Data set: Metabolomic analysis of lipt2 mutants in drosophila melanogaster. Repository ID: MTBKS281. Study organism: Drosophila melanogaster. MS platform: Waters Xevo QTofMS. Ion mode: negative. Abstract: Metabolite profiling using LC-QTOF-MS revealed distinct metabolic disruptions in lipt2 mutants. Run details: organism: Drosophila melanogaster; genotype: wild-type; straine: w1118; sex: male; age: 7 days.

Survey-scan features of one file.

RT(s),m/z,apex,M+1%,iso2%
150,268.985,1.8e1,-,-
150,200.095,9.1e0,-,-
150,60.021,6.1e0,-,-
150,156.107,6.1e0,-,-
150,118.971,6.1e0,-,-
150,120.928,4.1e0,-,-
151,231.983,5.1e0,-,-
152,129.015,1.2e1,-,-
152,102.959,5.1e0,-,-
152,158.994,2.4e1,-,-
152,119.035,1.8e1,-,-
152,116.974,1.6e1,-,-
152,142.025,7.1e0,-,-
152,125.042,2.0e0,-,-
153,202.092,7.1e0,-,-
154,118.931,9.8e0,-,-
155,72.948,7.1e0,-,-
155,72.993,4.1e0,-,-
156,99.006,5.1e0,-,-
157,330.990,1.8e1,-,-
157,179.051,8.1e0,-,-
157,87.012,6.1e0,-,-
157,117.930,6.1e0,-,-
158,86.059,3.0e0,-,-
159,178.880,1.2e1,-,-
159,99.104,3.7e0,-,-
159,178.972,3.1e1,-,-
159,368.842,2.3e1,-,-
159,760.722,2.1e1,-,-
159,234.900,1.7e1,-,-
159,312.868,1.7e1,-,-
159,602.736,1.1e1,-,-
159,744.759,1.0e1,-,-
159,85.032,7.1e0,-,-
159,71.011,6.1e0,-,-
160,214.891,3.7e1,-,-
160,314.905,3.7e1,-,-
160,129.021,3.2e1,-,-
160,89.024,3.2e1,-,-
160,196.894,2.8e1,-,-
160,198.917,2.5e1,-,-
160,450.836,1.0e1,-,-
160,99.540,3.0e0,-,-
161,191.018,3.7e1,-,-
161,135.894,2.9e1,-,-
161,131.034,1.4e1,-,-
161,111.010,9.1e0,-,-
161,99.009,2.7e1,-,-
161,194.037,2.5e1,-,-
162,165.045,2.0e1,-,-
162,219.045,1.5e1,-,-
162,103.006,1.4e1,-,-
162,179.056,1.2e1,-,-
162,153.876,8.1e0,-,-
162,288.832,3.0e0,-,-
163,208.988,3.0e1,-,-
163,172.902,2.7e1,-,-
163,87.008,4.1e0,-,-
164,154.931,1.2e1,-,-
164,158.991,1.1e1,-,-
164,110.901,2.6e1,-,-
164,234.981,6.1e0,-,-
164,60.017,6.1e0,-,-
165,74.945,2.0e1,-,-
166,172.837,9.6e0,-,-
166,156.101,6.1e0,-,-
166,164.954,5.1e0,-,-
166,108.904,3.9e1,-,-
166,245.048,9.1e0,-,-
167,116.974,1.1e1,-,-
168,118.928,1.4e1,-,-
168,100.935,1.3e1,-,-
168,158.987,1.3e1,-,-
170,208.984,2.0e1,-,-
170,227.996,1.0e1,-,-
170,180.932,9.0e0,-,-
171,173.008,3.3e1,-,-
171,72.947,3.2e1,-,-
171,140.014,2.1e1,-,-
171,139.025,1.9e1,-,-
171,181.072,1.2e1,-,-
171,178.971,6.1e0,-,-
171,224.977,2.0e0,-,-
171,134.050,2.3e1,-,-
171,120.924,4.1e0,-,-
173,119.032,1.3e1,-,-
173,114.058,8.1e0,-,-
173,432.960,3.0e0,-,-
173,294.155,1.6e1,-,-
173,465.005,1.0e1,-,-
173,427.046,9.0e0,-,-
173,188.975,6.1e0,-,-
174,294.160,2.1e1,-,-
174,118.935,8.5e0,-,-
175,394.944,1.3e1,-,-
176,342.985,3.7e1,-,-
176,193.030,2.1e1,-,-
176,341.026,6.1e0,-,-
176,280.999,1.2e1,-,-
176,142.022,9.1e0,-,-
177,202.988,1.9e1,-,-
178,117.930,5.1e0,-,-
178,128.962,2.2e1,-,-
178,134.942,5.1e0,-,-
180,78.962,5.4e0,-,-
180,128.001,2.0e0,-,-
181,119.036,1.4e1,-,-
181,182.971,8.6e0,-,-
182,89.026,7.9e0,-,-
182,118.930,7.1e0,-,-
182,71.017,3.0e0,-,-
183,167.018,2.7e1,-,-
183,83.017,6.1e0,-,-
183,108.903,4.1e0,-,-
183,173.007,2.8e1,-,-
183,196.987,1.9e1,-,-
183,157.993,1.4e1,-,-
183,128.001,2.0e0,-,-
184,111.011,2.4e1,-,-
184,191.019,1.7e1,-,-
185,227.000,2.5e1,-,-
185,116.931,2.1e1,-,-
185,228.992,8.5e0,-,-
185,129.021,1.2e1,-,-
185,105.022,3.0e0,-,-
187,193.036,1.7e1,-,-
187,116.975,8.1e0,-,-
187,60.021,6.1e0,-,-
187,87.009,5.1e0,-,-
187,158.990,1.9e1,-,-
187,142.020,1.1e1,-,-
187,428.853,2.0e0,-,-
188,128.963,2.0e1,-,-
189,118.932,9.1e0,-,-
189,156.107,7.1e0,-,-
189,103.006,5.1e0,-,-
189,157.997,1.3e1,-,-
190,245.041,1.1e1,-,-
192,144.973,8.1e0,-,-
192,261.023,6.2e0,-,-
192,357.003,2.6e1,-,-
192,342.984,1.2e1,-,-
193,132.948,1.7e1,-,-
193,119.035,1.2e1,-,-
193,194.948,7.1e0,-,-
193,142.017,6.6e0,-,-
193,130.958,6.1e0,-,-
194,421.072,5.1e0,-,-
194,116.971,9.1e0,-,-
194,362.970,8.1e0,-,-
194,87.001,3.0e0,-,-
195,110.898,1.3e1,-,-
195,103.011,7.1e0,-,-
195,208.996,4.1e0,-,-
196,200.097,2.1e1,-,-
196,519.056,1.3e1,-,-
196,160.938,7.1e0,-,-
196,137.897,4.5e0,-,-
196,80.975,1.4e1,-,-
196,132.943,1.2e1,-,-
196,158.988,1.2e1,-,-
196,134.946,1.0e1,-,-
196,112.983,5.1e0,-,-
197,132.896,7.5e0,-,-
198,116.932,3.2e1,-,-
198,202.985,1.3e1,-,-
198,168.833,1.1e1,-,-
198,156.099,7.1e0,-,-
198,60.017,5.1e0,-,-
199,219.042,1.8e1,-,-
199,181.070,1.1e1,-,-
199,319.043,4.1e0,-,-
199,153.868,1.1e1,-,-
199,468.980,1.0e1,-,-
199,87.007,5.1e0,-,-
200,135.894,2.4e1,-,-
200,226.993,2.3e1,-,-
200,897.007,1.8e1,-,-
200,254.968,1.7e1,-,-
201,228.966,2.3e1,-,-
201,431.030,2.9e1,-,-
203,245.047,1.8e1,-,-
203,117.928,9.1e0,-,-
204,456.892,8.2e0,-,-
204,60.020,4.1e0,-,-
206,318.870,6.1e0,-,-
206,120.928,6.1e0,-,-
206,204.089,5.1e0,-,-
206,378.827,3.0e0,-,-
206,92.928,1.2e1,-,-
207,74.941,1.5e1,-,-
207,116.975,1.1e1,-,-
207,289.035,9.9e0,-,-
208,108.903,3.8e1,-,-
208,160.934,9.1e0,-,-
208,118.971,8.1e0,-,-
208,194.959,4.7e0,-,-
208,124.044,2.0e0,-,-
208,110.901,2.8e1,-,-
208,100.936,1.7e1,-,-
208,155.870,7.1e0,-,-
208,243.973,3.0e0,-,-
210,266.967,8.1e0,-,-
211,158.991,2.2e1,-,-
211,181.074,1.4e1,-,-
211,134.942,1.1e1,-,-
211,352.943,4.1e0,-,-
211,112.986,9.1e0,-,-
213,116.970,1.4e1,-,-
213,152.995,2.9e1,-,-
215,197.809,3.8e1,-,-
215,199.805,1.9e1,-,-
215,87.008,8.1e0,-,-
215,148.978,7.1e0,-,-
215,242.974,5.1e0,-,-
215,162.840,2.0e0,-,-
215,158.987,2.4e1,-,-
215,108.905,2.2e1,-,-
215,199.810,1.7e1,-,-
215,164.955,1.5e1,-,-
215,125.000,1.3e1,-,-
215,90.894,2.4e0,-,-
216,157.992,2.0e1,-,-
216,87.014,6.1e0,-,-
216,80.978,3.0e0,-,-
218,118.930,1.9e1,-,-
218,120.928,6.1e0,-,-
218,112.890,4.1e0,-,-
219,171.006,3.9e1,-,-
219,193.030,3.0e0,-,-
220,157.996,1.7e1,-,-
220,144.975,1.1e1,-,-
220,169.839,3.0e0,-,-
220,365.045,1.7e1,-,-
220,134.943,1.2e1,-,-
220,142.022,1.2e1,-,-
221,117.927,7.1e0,-,-
222,60.016,5.1e0,-,-
222,215.038,4.1e0,-,-
222,61.023,3.0e0,-,-
222,303.053,3.8e1,-,-
222,119.035,2.2e1,-,-
222,181.071,1.7e1,-,-
222,341.005,1.7e1,-,-
222,202.985,1.6e1,-,-
222,305.043,1.4e1,-,-
223,305.047,1.1e1,-,-
223,254.957,6.1e0,-,-
223,101.932,4.1e0,-,-
224,158.988,2.3e1,-,-
224,161.937,5.9e0,-,-
225,174.829,8.1e0,-,-
225,135.893,6.4e0,-,-
225,60.019,5.1e0,-,-
226,200.103,2.1e1,-,-
226,172.831,1.0e1,-,-
226,299.003,5.1e0,-,-
226,194.956,3.0e0,-,-
227,244.037,6.1e0,-,-
228,100.936,2.7e1,-,-
228,217.049,2.4e1,-,-
228,170.835,1.4e1,-,-
229,118.930,2.1e1,-,-
229,116.972,1.4e1,-,-
229,114.053,7.1e0,-,-
229,117.923,6.1e0,-,-
229,104.952,5.1e0,-,-
229,135.899,1.1e1,-,-
229,142.019,1.0e1,-,-
229,117.929,9.0e0,-,-
230,136.896,1.8e1,-,-
230,128.956,1.7e1,-,-
230,144.926,8.1e0,-,-
230,259.022,6.1e0,-,-
231,112.986,1.3e1,-,-
231,118.971,7.3e0,-,-
232,94.931,1.1e1,-,-
232,102.959,7.5e0,-,-
232,120.929,6.1e0,-,-
232,161.932,1.1e1,-,-
232,78.959,3.0e0,-,-
233,192.961,5.1e0,-,-
234,132.946,3.6e1,-,-
234,158.988,2.8e1,-,-
234,157.994,2.2e1,-,-
234,202.097,2.1e1,-,-
234,201.027,7.1e0,-,-
235,119.037,2.1e1,-,-
235,199.804,8.1e0,-,-
236,118.931,1.7e1,-,-
236,114.053,7.1e0,-,-
236,231.026,4.1e0,-,-
236,134.946,1.4e1,-,-
236,195.811,1.2e1,-,-
236,144.917,5.1e0,-,-
236,128.002,4.1e0,-,-
238,110.901,2.2e1,-,-
238,118.970,6.1e0,-,-
239,116.971,2.3e1,-,-
239,170.832,1.2e1,-,-
239,162.932,9.1e0,-,-
239,112.897,8.1e0,-,-
239,128.963,1.4e1,-,-
239,135.893,1.3e1,-,-
239,138.038,3.0e0,-,-
240,248.033,2.2e1,-,-
240,258.055,1.3e1,-,-
241,156.078,1.4e1,-,-
241,258.063,1.4e1,-,-
241,132.903,6.2e0,-,-
242,173.097,3.4e1,-,-
242,250.031,7.5e0,-,-
242,165.080,7.1e0,-,-
243,272.075,3.9e1,-,-
243,199.032,2.8e1,-,-
243,89.027,1.3e1,-,-
243,125.042,3.0e0,-,-
243,136.891,3.5e1,-,-
243,240.970,1.1e1,-,-
243,101.935,6.1e0,-,-
244,256.101,1.2e1,-,-
245,142.923,8.1e0,-,-
245,114.058,6.0e0,-,-
245,75.011,3.0e0,-,-
245,195.052,2.4e0,-,-
246,102.957,9.9e0,-,-
246,229.016,5.1e0,-,-
246,178.938,3.0e0,-,-
246,120.929,8.1e0,-,-
247,94.927,7.1e0,-,-
247,224.976,5.1e0,-,-
248,157.993,2.0e1,-,-
248,158.938,2.0e1,-,-
248,161.854,2.0e0,-,-
249,116.973,1.8e1,-,-
249,168.836,1.1e1,-,-
249,118.973,8.5e0,-,-
250,202.095,2.7e1,-,-
250,128.961,2.0e1,-,-
250,172.834,1.6e1,-,-
250,144.976,1.3e1,-,-
250,142.021,1.3e1,-,-
250,118.967,1.2e1,-,-
250,167.837,2.0e0,-,-
251,158.943,1.5e1,-,-
251,197.809,1.2e1,-,-
251,238.996,8.1e0,-,-
252,118.929,1.6e1,-,-
252,195.812,1.3e1,-,-
252,114.058,5.1e0,-,-
252,399.972,3.0e0,-,-
253,200.097,3.4e1,-,-
253,114.897,3.0e0,-,-
253,110.900,2.9e1,-,-
253,60.019,9.1e0,-,-
254,132.947,3.7e1,-,-
254,98.940,5.1e0,-,-
255,135.895,1.2e1,-,-
255,180.854,4.1e0,-,-
255,202.027,3.0e0,-,-
255,108.903,3.9e1,-,-
255,118.931,1.5e1,-,-
255,112.985,1.4e1,-,-
255,161.935,1.1e1,-,-
255,142.922,7.1e0,-,-
256,197.023,4.1e0,-,-
257,92.930,1.5e1,-,-
257,187.073,8.1e0,-,-
257,234.976,8.1e0,-,-
257,155.866,5.1e0,-,-
257,101.021,4.1e0,-,-
257,91.002,3.0e0,-,-
258,134.943,1.5e1,-,-
258,178.855,4.1e0,-,-
259,162.840,9.1e0,-,-
260,119.036,3.2e1,-,-
260,202.988,1.7e1,-,-
260,112.901,6.1e0,-,-
261,74.942,1.6e1,-,-
261,112.988,1.0e1,-,-
261,144.977,8.7e0,-,-
262,96.973,9.1e0,-,-
262,60.020,8.1e0,-,-
262,153.869,1.3e1,-,-
262,104.951,5.1e0,-,-
262,182.849,4.1e0,-,-
263,142.922,8.0e0,-,-
263,114.051,6.1e0,-,-
264,155.861,5.1e0,-,-
264,80.977,2.0e0,-,-
264,98.933,2.0e0,-,-
264,96.967,8.1e0,-,-
264,178.863,3.0e0,-,-
265,158.937,1.4e1,-,-
265,159.936,9.1e0,-,-
265,118.972,9.1e0,-,-
265,240.969,7.1e0,-,-
266,322.044,2.4e1,-,-
266,114.057,4.1e0,-,-
266,134.039,2.0e0,-,-
